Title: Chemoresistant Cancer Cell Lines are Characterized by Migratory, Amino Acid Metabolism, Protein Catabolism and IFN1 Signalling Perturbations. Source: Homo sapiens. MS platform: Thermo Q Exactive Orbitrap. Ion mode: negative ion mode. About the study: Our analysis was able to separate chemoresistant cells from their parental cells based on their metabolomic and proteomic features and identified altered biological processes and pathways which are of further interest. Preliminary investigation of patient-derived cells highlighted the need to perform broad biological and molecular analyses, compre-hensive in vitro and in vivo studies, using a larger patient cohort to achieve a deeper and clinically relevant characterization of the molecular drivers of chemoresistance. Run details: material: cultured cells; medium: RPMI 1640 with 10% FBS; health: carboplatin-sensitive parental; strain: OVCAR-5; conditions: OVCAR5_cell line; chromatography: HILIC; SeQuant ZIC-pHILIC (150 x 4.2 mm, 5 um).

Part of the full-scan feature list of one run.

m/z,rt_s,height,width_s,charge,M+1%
145.0869,418,6.7e5,5,-,-
672.4568,418,5.8e5,18,-,-
242.9945,418,4.5e5,5,-,-
287.1608,418,4.1e5,6,-,-
189.1130,418,3.6e5,4,-,-
146.0538,418,3.2e5,4,-,-
585.2031,419,1.5e6,18,-,-
127.0399,419,1.5e6,5,-,-
241.9961,419,8.8e5,6,2,36
589.1987,419,6.3e5,35,-,-
241.2170,419,3.6e5,53,-,-
285.2068,419,3.6e5,5,-,-
212.8615,419,3.1e5,15,-,-
668.4589,419,3.0e5,35,-,-
386.7491,419,2.6e5,51,-,-
236.0926,420,1.3e6,5,-,-
656.4888,420,5.7e5,17,-,-
157.0867,420,5.5e5,8,-,-
761.3886,420,3.1e5,30,-,-
965.6620,420,2.8e5,10,-,-
157.0504,420,2.4e6,4,-,-
220.0645,420,2.4e6,3,-,-
126.0018,420,2.3e6,3,-,-
165.0555,420,2.0e6,5,-,-
135.0446,420,1.7e6,5,-,-
1031.5525,420,1.6e6,5,1,81
237.1242,420,1.4e6,16,-,-
376.0139,420,1.4e6,5,1,17
206.0820,420,1.2e6,4,-,-
275.1036,420,1.1e6,4,-,-
143.0711,420,9.4e5,4,-,-
579.2155,420,9.0e5,4,-,-
414.9697,420,7.6e5,5,-,-
307.7608,420,7.4e5,22,-,-
192.9808,420,7.3e5,4,-,-
105.0014,420,6.7e5,4,-,-
213.0764,420,6.3e5,5,-,-
135.0919,420,6.0e5,4,-,-
185.0817,420,6.0e5,5,-,-
159.1024,420,5.1e5,4,-,-
485.6256,420,5.0e5,28,-,-
187.0973,420,4.8e5,6,-,-
201.1129,420,4.8e5,4,-,-
199.0610,420,4.6e5,5,-,-
323.1057,420,4.2e5,5,-,-
572.5604,420,4.0e5,26,-,-
88.2626,420,3.9e5,3,-,-
169.0866,420,3.7e5,6,-,-
564.1360,420,3.7e5,4,-,-
224.0926,420,3.5e5,5,-,-
823.3941,420,3.4e5,4,-,-
745.4215,420,3.2e5,36,-,-
173.0816,420,3.0e5,5,-,-
173.1181,420,2.9e5,7,-,-
467.6597,420,2.8e5,16,-,-
177.0918,420,2.7e5,13,-,-
271.1915,420,2.7e5,5,-,-
174.0227,421,2.9e6,4,-,-
165.0779,421,2.5e6,5,-,-
305.7627,421,2.5e6,39,-,-
301.7668,421,2.4e6,40,-,-
392.6975,421,2.2e6,19,-,-
209.0452,421,1.8e6,4,-,-
513.1542,421,1.8e6,4,-,-
203.0493,421,1.5e6,3,-,-
203.8688,421,1.4e6,45,-,-
394.6954,421,1.3e6,39,-,-
155.0346,421,1.1e6,4,-,-
390.6996,421,1.0e6,5,-,-
526.1860,421,9.6e5,3,-,-
481.6289,421,9.4e5,31,-,-
211.0585,421,8.8e5,4,-,-
188.0351,421,8.7e5,4,-,-
423.1220,421,7.8e5,4,-,-
483.6271,421,7.7e5,32,-,-
197.0566,421,7.0e5,4,-,-
396.6932,421,6.8e5,34,-,-
903.9645,421,6.7e5,3,-,-
173.0447,421,6.4e5,6,-,-
170.0819,421,6.1e5,3,-,-
357.0609,421,5.8e5,4,-,-
226.1081,421,5.4e5,5,-,-
142.0507,421,5.2e5,4,-,-
185.0452,421,5.2e5,4,-,-
479.6312,421,5.1e5,6,-,-
376.1328,421,5.0e5,20,-,-
375.0301,421,4.7e5,6,-,-
574.5588,421,3.9e5,6,-,-
570.5607,421,3.6e5,19,-,-
127.0761,421,3.2e5,6,-,-
243.1605,421,3.1e5,3,-,-
634.3479,422,2.8e6,13,1,39
250.0384,422,3.0e5,5,-,-
200.1653,423,3.2e5,18,-,-
585.2032,424,1.2e6,26,-,-
860.5159,424,4.3e5,7,-,-
883.4847,424,3.2e5,19,-,-
183.8887,425,3.4e5,11,-,-
199.8838,426,1.2e6,20,-,-
96.9354,428,2.4e6,7,-,-
254.6974,428,3.9e5,23,-,-
306.1553,429,6.4e5,19,-,-
271.9214,431,2.7e5,14,-,-
244.1549,432,4.1e5,18,-,-
143.0347,434,3.8e5,31,-,-
657.3164,435,9.9e5,22,-,-
577.9532,435,9.8e5,17,-,-
266.4785,435,4.2e5,16,-,-
518.0257,435,3.2e5,15,-,-
226.5517,436,2.7e6,24,-,-
267.4776,436,3.3e5,13,-,-
579.9511,437,9.5e5,16,1,28
516.0292,437,5.1e5,19,-,-
178.8658,437,4.1e5,82,-,-
227.5499,437,3.0e5,17,-,-
289.4720,437,2.9e5,15,-,-
454.1108,438,1.0e6,20,1,21
578.9459,438,6.1e5,17,-,-
658.3193,438,4.3e5,21,-,-
227.0533,439,7.3e5,16,-,-
257.5124,439,3.3e5,14,-,-
576.9457,440,4.9e5,19,-,-
515.0241,440,3.3e5,15,-,-
294.7302,440,2.5e5,9,-,-
146.0538,442,2.7e5,53,-,-
98.9335,443,1.4e6,7,-,-
161.8843,444,6.9e5,78,-,-
382.7014,445,3.6e5,42,-,-
328.6643,446,3.1e5,22,-,-
98.9336,447,1.5e6,26,-,-
332.6593,447,8.7e5,44,-,-
330.6620,447,8.1e5,24,-,-
218.7928,447,6.0e5,35,-,-
334.6571,447,5.6e5,25,-,-
259.7824,447,4.1e5,15,-,-
216.7951,448,2.1e6,68,-,-
159.8866,448,9.7e5,80,-,-
194.8337,448,3.9e5,23,-,-
147.0661,448,2.9e5,19,-,-
312.6946,448,2.7e5,14,-,-
294.7302,448,2.7e5,15,-,-
176.8675,451,5.1e5,83,-,-
205.7972,451,2.7e5,9,-,-
212.7999,452,2.4e6,71,-,-
236.7586,453,2.7e6,84,-,-
141.9204,453,3.5e5,21,-,-
137.0353,454,3.3e5,19,-,-
257.7848,455,2.8e5,16,-,-
238.7562,456,5.6e5,55,-,-
196.8317,456,4.2e5,63,-,-
96.9354,461,2.7e6,4,-,-
168.0663,462,2.7e6,15,1,9
265.9648,462,5.3e5,11,-,-
267.9622,462,3.7e5,15,-,-
247.9984,462,2.5e5,18,-,-
675.3886,464,1.7e6,25,-,-
177.0224,465,6.2e5,15,-,-
677.3916,465,2.5e5,22,-,-
614.3913,467,1.4e6,29,1,29
204.0332,468,3.7e5,16,-,-
676.3913,469,6.4e5,25,-,-
386.6980,471,6.6e5,161,-,-
389.6910,472,1.3e6,138,-,-
479.1958,472,7.7e5,21,1,30
255.0884,472,3.0e5,19,-,-
98.9336,474,1.6e6,11,-,-
133.9915,474,9.6e5,13,-,-
169.0979,474,4.2e5,53,-,-
198.8645,476,7.2e5,288,-,-
586.3276,476,4.3e5,15,1,49
294.7299,476,3.2e5,11,-,-
205.8008,477,2.5e5,11,-,-
125.0354,484,2.6e5,12,-,-
252.0873,485,7.5e5,14,-,-
205.7963,485,2.6e5,7,-,-
203.8025,485,2.5e5,15,-,-
384.7001,487,7.1e5,113,-,-
204.0663,488,1.6e6,14,1,15
192.0334,489,1.0e6,15,-,-
371.2178,489,4.8e5,47,-,-
115.0398,490,5.4e5,25,-,-
196.8664,493,2.8e6,345,-,-
465.1804,495,4.6e5,20,1,39
161.0452,495,3.5e5,24,-,-
203.8142,495,3.4e5,6,-,-
205.8163,495,3.3e5,6,-,-
203.8188,495,2.9e5,6,-,-
96.9354,496,2.8e6,40,-,-
205.8116,496,4.1e5,29,-,-
212.8616,496,2.9e5,65,-,-
186.0403,497,2.6e5,13,-,-
103.0398,499,8.4e5,20,-,-
179.0347,499,6.4e5,15,-,-
299.7633,499,3.0e5,35,-,-
218.0667,500,1.1e6,12,-,-
281.0625,500,2.6e5,12,-,-
111.0198,501,7.0e5,12,-,-
134.0470,501,2.6e5,15,-,-
275.9489,502,2.7e5,16,-,-
134.0609,504,4.5e5,15,-,-
